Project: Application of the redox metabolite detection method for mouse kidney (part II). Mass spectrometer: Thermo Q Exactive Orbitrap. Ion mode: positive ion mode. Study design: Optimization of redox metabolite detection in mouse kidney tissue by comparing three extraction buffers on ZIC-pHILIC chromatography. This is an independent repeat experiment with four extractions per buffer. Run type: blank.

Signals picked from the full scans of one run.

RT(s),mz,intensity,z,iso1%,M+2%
105,136.105,2.6e5,-,-,-
105,276.159,2.3e5,-,-,-
106,391.284,5.8e5,-,-,-
106,216.123,5.6e5,-,-,-
106,254.149,5.3e5,-,-,-
106,242.117,3.7e5,-,-,-
106,502.276,3.5e5,-,-,-
106,336.310,2.8e5,-,-,-
106,406.208,2.8e5,-,-,-
106,219.174,2.5e5,-,-,-
106,127.075,2.5e5,-,-,-
106,141.091,2.0e5,-,-,-
107,126.091,5.7e5,-,-,-
107,400.216,5.7e5,-,-,-
107,227.139,5.5e5,-,-,-
107,251.139,5.3e5,-,-,-
107,113.035,5.1e5,-,-,-
107,344.207,4.6e5,-,-,-
107,259.132,4.4e5,-,-,-
107,220.144,3.7e5,-,-,-
107,401.207,3.4e5,-,-,-
107,314.159,3.4e5,-,-,-
107,306.170,3.1e5,-,-,-
107,184.097,2.9e5,-,-,-
107,251.154,2.8e5,-,-,-
107,255.134,2.8e5,-,-,-
107,179.118,2.5e5,-,-,-
107,217.155,2.3e5,-,-,-
109,341.218,5.9e5,-,-,-
109,330.202,5.8e5,-,-,-
109,173.081,5.1e5,-,-,-
109,211.144,5.0e5,-,-,-
109,349.212,4.7e5,-,-,-
109,216.066,4.4e5,-,-,-
109,411.260,4.2e5,-,-,-
109,252.137,4.1e5,-,-,-
109,479.288,4.1e5,-,-,-
109,462.146,3.7e5,-,-,-
109,154.086,3.7e5,-,-,-
109,213.123,3.3e5,-,-,-
